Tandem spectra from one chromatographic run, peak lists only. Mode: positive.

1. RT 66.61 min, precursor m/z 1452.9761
849.5330 -- 100;
877.5808 -- 98;
850.5419 -- 64;
878.5758 -- 60;
575.5181 -- 38;
603.5972 -- 36;
576.5236 -- 20;
604.5769 -- 19;
851.5341 -- 17;
876.5392 -- 15;
875.5431 -- 14;
852.5527 -- 9;
577.6232 -- 7;
831.5818 -- 6;
859.5907 -- 5;
601.5475 -- 4;
602.6279 -- 4;
832.5505 -- 4

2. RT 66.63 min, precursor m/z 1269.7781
1252.2716 -- 100;
1251.3953 -- 75;
1209.4277 -- 32;
1210.9236 -- 31;
1232.3268 -- 24;
1206.9501 -- 21;
1019.9854 -- 19;
1093.8466 -- 18;
1237.1099 -- 16;
1238.8262 -- 14;
1225.9756 -- 14;
929.8877 -- 13;
1133.8574 -- 13;
825.8782 -- 12;
1224.3008 -- 12;
1220.1703 -- 11;
1260.3613 -- 10;
914.4197 -- 10

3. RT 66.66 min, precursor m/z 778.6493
184.0705 -- 100;
185.0741 -- 24;
186.0748 -- 10;
654.6058 -- 7;
124.9981 -- 3

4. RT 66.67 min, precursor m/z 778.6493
654.6642 -- 100;
183.9884 -- 19;
641.4116 -- 12;
415.2821 -- 11;
559.9422 -- 9;
748.5742 -- 9;
430.2822 -- 8;
732.4053 -- 8;
760.6394 -- 7;
624.5403 -- 6;
766.3054 -- 4;
724.5951 -- 2

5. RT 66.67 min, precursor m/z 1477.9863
274.9652 -- 100;
603.5254 -- 43;
601.5104 -- 42;
256.9549 -- 11;
265.2487 -- 8;
95.0844 -- 7;
109.0997 -- 4;
121.0995 -- 4;
135.1149 -- 4;
176.9899 -- 3;
602.5131 -- 3;
97.0999 -- 2;
247.2385 -- 2;
149.1304 -- 2;
194.9998 -- 2

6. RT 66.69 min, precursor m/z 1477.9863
875.5139 -- 100;
877.5242 -- 85;
601.5734 -- 33;
603.6160 -- 32;
876.5403 -- 15;
602.5959 -- 5;
857.5330 -- 4;
878.3389 -- 4;
859.6167 -- 4

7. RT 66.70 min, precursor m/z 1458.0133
1440.1442 -- 100;
1439.3037 -- 60;
601.6475 -- 37;
1441.3149 -- 37;
1335.2361 -- 36;
1398.3623 -- 34;
604.6660 -- 32;
1426.2709 -- 32;
852.5573 -- 30;
603.5153 -- 30;
1338.7976 -- 29;
1252.7079 -- 28;
855.6198 -- 27;
1397.5416 -- 25;
897.8708 -- 25;
1356.4884 -- 24;
605.7015 -- 23;
1302.5820 -- 23

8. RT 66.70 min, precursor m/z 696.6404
311.2900 -- 100;
312.3211 -- 15;
678.6658 -- 15;
294.3113 -- 14;
95.0844 -- 6;
660.6537 -- 4;
97.1000 -- 4;
109.0998 -- 4;
133.0839 -- 2;
135.1149 -- 2;
696.6313 -- 2

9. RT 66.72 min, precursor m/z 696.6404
311.3747 -- 100;
312.2901 -- 67;
679.1027 -- 40;
389.3443 -- 38;
392.3523 -- 30;
599.6459 -- 29;
641.7680 -- 24;
668.6195 -- 22;
616.2845 -- 22;
638.6928 -- 22;
536.5126 -- 21;
661.4514 -- 20;
640.4449 -- 19;
555.6168 -- 18;
563.4894 -- 17;
621.6910 -- 17;
272.2412 -- 17;
363.3464 -- 17

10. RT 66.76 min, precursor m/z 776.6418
184.0529 -- 100;
758.4716 -- 14;
759.4156 -- 8;
538.0593 -- 8;
716.5605 -- 6;
754.3804 -- 5;
750.7111 -- 5;
583.3510 -- 5;
652.9740 -- 5;
519.6695 -- 4;
185.0112 -- 4;
552.6588 -- 3;
392.4452 -- 3;
691.6783 -- 3;
733.6024 -- 2

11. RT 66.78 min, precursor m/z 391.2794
279.1806 -- 100;
149.0583 -- 79;
373.3142 -- 31;
374.2151 -- 25;
261.1539 -- 21;
294.3143 -- 20;
113.0803 -- 20;
195.1415 -- 18;
167.0740 -- 16;
332.9365 -- 10;
355.3390 -- 9;
349.1248 -- 8;
205.0821 -- 6;
331.1434 -- 6;
173.1102 -- 5;
345.1735 -- 5;
329.4094 -- 5;
139.0703 -- 5

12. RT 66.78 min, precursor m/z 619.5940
97.1000 -- 100;
111.1154 -- 54;
95.0843 -- 31;
619.5936 -- 27;
109.0997 -- 20;
125.1307 -- 12;
123.1152 -- 11;
137.1305 -- 7;
239.2333 -- 7;
121.0996 -- 6;
135.1148 -- 6;
297.2749 -- 5;
363.3573 -- 4;
321.3109 -- 4;
149.1303 -- 3;
151.1461 -- 3;
379.3526 -- 2;
99.1158 -- 2

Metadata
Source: Homo sapiens
Acquired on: LTQ Orbitrap Velos
Time: 0 h
Strain: Calu-3
Method: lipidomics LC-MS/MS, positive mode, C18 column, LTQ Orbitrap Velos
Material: cultured lung cells, lipid extract
Extract: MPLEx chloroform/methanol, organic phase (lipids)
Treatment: pandemic H1N1 influenza virus (Cal04)
Dataset: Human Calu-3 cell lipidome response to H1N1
